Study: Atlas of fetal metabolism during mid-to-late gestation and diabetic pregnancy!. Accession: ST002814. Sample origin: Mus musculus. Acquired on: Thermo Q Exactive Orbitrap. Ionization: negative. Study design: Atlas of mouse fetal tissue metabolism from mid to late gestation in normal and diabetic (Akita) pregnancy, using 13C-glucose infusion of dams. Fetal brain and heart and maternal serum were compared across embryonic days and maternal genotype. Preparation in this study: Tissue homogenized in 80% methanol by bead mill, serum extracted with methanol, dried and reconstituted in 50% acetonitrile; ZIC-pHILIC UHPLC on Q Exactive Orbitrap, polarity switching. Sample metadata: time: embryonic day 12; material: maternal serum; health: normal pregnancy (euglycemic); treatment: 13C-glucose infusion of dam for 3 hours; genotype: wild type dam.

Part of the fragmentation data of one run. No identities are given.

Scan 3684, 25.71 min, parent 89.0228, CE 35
1) '89.023','100'
2) '87.007','3'
3) '73.010','6'
4) '72.992','3'
5) '60.917','3'
6) '59.012','3'

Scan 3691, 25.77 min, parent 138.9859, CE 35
1) '113.934','100'
2) '73.028','72'
3) '71.945','48'
4) '68.017','50'

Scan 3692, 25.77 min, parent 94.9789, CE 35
1) '94.979','59'
2) '76.968','100'

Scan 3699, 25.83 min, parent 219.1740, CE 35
1) '219.254','1'
2) '219.220','1'
3) '219.174','100'
4) '219.139','1'
5) '219.114','1'
6) '219.082','1'

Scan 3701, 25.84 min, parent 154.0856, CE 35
1) '154.086','100'
2) '127.075','8'
3) '127.025','14'
4) '91.072','6'
5) '88.888','7'
6) '66.080','6'
7) '62.969','6'
8) '53.937','6'

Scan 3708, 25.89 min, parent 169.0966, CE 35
1) '169.097','100'
2) '142.121','2'
3) '140.071','2'
4) '138.866','2'
5) '125.095','3'
6) '122.965','2'
7) '71.012','6'
8) '68.012','2'

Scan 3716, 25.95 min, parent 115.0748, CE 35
1) '115.075','58'
2) '71.049','23'
3) '71.012','100'
4) '68.994','10'
5) '59.012','7'

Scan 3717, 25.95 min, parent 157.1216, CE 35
1) '157.122','100'
2) '130.064','2'
3) '113.059','12'
4) '95.049','2'
5) '71.065','2'
6) '50.050','2'

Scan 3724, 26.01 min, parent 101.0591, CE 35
1) '101.059','100'
2) '99.041','4'
3) '60.992','58'
4) '56.994','91'

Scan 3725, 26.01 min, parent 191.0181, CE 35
1) '166.053','56'
2) '111.007','100'
3) '87.007','59'
4) '73.028','25'

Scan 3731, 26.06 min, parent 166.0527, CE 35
1) '166.053','100'
2) '80.964','3'
3) '79.956','37'
4) '68.994','5'

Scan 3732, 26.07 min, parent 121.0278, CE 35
1) '121.028','100'
2) '94.991','11'
3) '93.033','29'

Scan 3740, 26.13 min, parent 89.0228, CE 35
1) '89.023','100'
2) '73.010','6'
3) '71.012','4'

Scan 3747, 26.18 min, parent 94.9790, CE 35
1) '94.979','64'
2) '76.968','100'

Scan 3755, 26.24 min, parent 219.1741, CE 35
1) '219.269','1'
2) '219.209','1'
3) '219.174','100'
4) '219.130','1'
5) '219.114','1'
6) '219.090','1'

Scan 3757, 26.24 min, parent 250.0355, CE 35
1) '166.053','100'

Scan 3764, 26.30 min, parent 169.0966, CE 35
1) '169.097','100'
2) '153.090','2'
3) '125.096','6'
4) '71.012','7'
5) '66.065','2'

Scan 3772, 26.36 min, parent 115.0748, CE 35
1) '115.075','44'
2) '97.028','6'
3) '76.046','5'
4) '71.048','17'
5) '71.012','100'
6) '68.994','11'
7) '68.100','4'
8) '59.012','8'
9) '57.040','4'

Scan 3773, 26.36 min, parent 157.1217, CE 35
1) '157.122','100'
2) '113.059','13'
3) '97.103','2'
4) '95.049','3'
5) '64.884','2'

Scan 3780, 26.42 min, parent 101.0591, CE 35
1) '101.059','100'
2) '73.028','4'
3) '60.992','52'
4) '56.994','95'

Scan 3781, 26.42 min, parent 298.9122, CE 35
1) '298.910','15'
2) '280.902','100'
3) '259.106','5'
4) '232.923','12'
5) '214.912','18'

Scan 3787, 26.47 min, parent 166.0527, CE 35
1) '166.053','100'
2) '80.964','2'
3) '79.956','34'
4) '68.994','6'

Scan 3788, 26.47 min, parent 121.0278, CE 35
1) '121.028','100'
2) '103.096','8'
3) '94.991','12'
4) '93.033','33'
5) '80.008','7'

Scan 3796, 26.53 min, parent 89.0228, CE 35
1) '89.023','100'
2) '71.012','3'
3) '60.072','3'

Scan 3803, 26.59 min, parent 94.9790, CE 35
1) '94.979','67'
2) '76.968','100'

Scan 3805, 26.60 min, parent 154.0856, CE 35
1) '154.086','100'
2) '127.075','8'
3) '127.024','12'
4) '101.863','8'
5) '86.029','7'
6) '82.903','7'
7) '70.977','6'
8) '68.024','7'
9) '52.004','6'

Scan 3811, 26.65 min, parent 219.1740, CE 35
1) '219.271','1'
2) '219.210','1'
3) '219.174','100'
4) '219.114','1'
5) '219.091','1'

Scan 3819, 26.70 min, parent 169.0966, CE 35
1) '169.097','100'
2) '142.122','3'
3) '129.012','2'
4) '125.095','6'
5) '84.988','2'
6) '81.951','4'
7) '71.012','10'
8) '68.012','3'
9) '59.014','2'

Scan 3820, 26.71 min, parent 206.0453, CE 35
1) '166.053','100'
2) '79.956','6'

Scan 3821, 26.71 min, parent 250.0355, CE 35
1) '166.053','100'

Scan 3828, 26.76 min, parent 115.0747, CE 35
1) '115.075','62'
2) '99.918','6'
3) '77.952','6'
4) '71.049','11'
5) '71.012','100'
6) '68.994','8'
7) '66.971','6'
8) '59.012','8'
9) '57.031','5'

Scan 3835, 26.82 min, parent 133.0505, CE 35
1) '133.050','100'
2) '129.072','16'
3) '68.995','14'

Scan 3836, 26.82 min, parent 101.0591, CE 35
1) '101.059','100'
2) '99.041','4'
3) '73.028','4'
4) '60.992','50'
5) '56.994','90'

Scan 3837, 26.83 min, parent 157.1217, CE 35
1) '157.122','100'
2) '113.059','11'
3) '95.048','2'

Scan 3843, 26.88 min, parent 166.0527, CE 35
1) '166.053','100'
2) '122.966','2'
3) '80.964','3'
4) '79.956','36'
5) '68.994','7'

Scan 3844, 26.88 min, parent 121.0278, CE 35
1) '121.028','100'
2) '94.991','9'
3) '93.033','19'

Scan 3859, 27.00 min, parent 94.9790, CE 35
1) '94.979','69'
2) '76.968','100'

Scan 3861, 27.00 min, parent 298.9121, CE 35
1) '298.913','14'
2) '280.902','100'
3) '232.924','9'
4) '230.165','4'
5) '214.913','18'
6) '183.099','5'

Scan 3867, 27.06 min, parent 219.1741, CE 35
1) '219.251','1'
2) '219.220','1'
3) '219.174','100'
4) '219.139','2'
5) '219.114','1'
6) '219.085','1'

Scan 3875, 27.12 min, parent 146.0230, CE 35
1) '131.624','64'
2) '121.595','71'
3) '121.538','100'
4) '120.905','63'
5) '93.452','69'
6) '84.579','67'
7) '76.786','58'
8) '75.600','65'
9) '68.994','65'
10) '66.172','67'
11) '65.102','60'
12) '60.996','56'

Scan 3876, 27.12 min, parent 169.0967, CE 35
1) '169.096','100'
2) '158.104','2'
3) '142.122','3'
4) '125.095','6'
5) '71.012','7'
6) '68.013','3'
7) '66.033','3'

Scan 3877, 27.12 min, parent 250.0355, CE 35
1) '166.053','100'

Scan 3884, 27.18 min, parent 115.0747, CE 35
1) '115.075','52'
2) '71.048','16'
3) '71.012','100'
4) '68.994','10'
5) '59.012','6'

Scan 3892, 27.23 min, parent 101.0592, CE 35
1) '101.059','94'
2) '99.041','5'
3) '60.992','51'
4) '56.994','100'

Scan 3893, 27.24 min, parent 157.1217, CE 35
1) '157.122','100'
2) '113.059','10'
3) '85.028','3'

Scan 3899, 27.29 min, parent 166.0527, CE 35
1) '166.053','100'
2) '80.964','3'
3) '79.956','39'
4) '68.994','6'

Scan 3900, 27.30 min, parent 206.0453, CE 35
1) '166.053','100'
2) '79.956','6'

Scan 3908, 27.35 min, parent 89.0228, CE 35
1) '89.023','100'
2) '86.028','3'
3) '74.882','3'
4) '73.010','6'
5) '54.960','3'

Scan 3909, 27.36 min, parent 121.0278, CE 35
1) '121.028','100'
2) '94.992','18'
3) '93.033','28'

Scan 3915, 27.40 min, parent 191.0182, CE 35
1) '166.053','47'
2) '111.007','94'
3) '87.007','100'
4) '85.028','27'

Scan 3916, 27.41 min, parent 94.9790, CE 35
1) '94.979','74'
2) '76.968','100'

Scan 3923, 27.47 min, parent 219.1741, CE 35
1) '219.253','1'
2) '219.174','100'
3) '219.130','1'
4) '219.115','1'
5) '219.084','1'

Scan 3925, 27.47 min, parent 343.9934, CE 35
1) '169.096','86'
2) '166.053','65'
3) '109.305','48'
4) '103.919','100'
5) '96.522','46'
6) '91.241','77'
7) '78.371','65'
8) '63.674','41'
9) '53.807','42'

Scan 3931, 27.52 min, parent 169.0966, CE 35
1) '169.097','100'
2) '167.006','2'
3) '125.095','6'
4) '71.012','5'

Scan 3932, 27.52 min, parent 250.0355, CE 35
1) '166.053','100'

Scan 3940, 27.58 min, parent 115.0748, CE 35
1) '115.075','63'
2) '72.016','5'
3) '71.049','19'
4) '71.012','100'
5) '68.994','18'

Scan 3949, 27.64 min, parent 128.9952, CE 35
1) '128.995','100'
2) '85.028','7'
3) '68.994','79'
4) '58.992','87'

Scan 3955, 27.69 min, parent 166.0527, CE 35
1) '166.053','100'
2) '122.966','2'
3) '80.964','3'
4) '79.956','33'
5) '68.994','5'

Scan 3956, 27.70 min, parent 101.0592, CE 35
1) '101.059','98'
2) '99.041','5'
3) '60.992','58'
4) '56.994','100'

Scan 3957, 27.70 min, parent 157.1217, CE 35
1) '157.122','100'
2) '139.074','3'
3) '125.957','2'
4) '125.946','2'
5) '113.059','9'
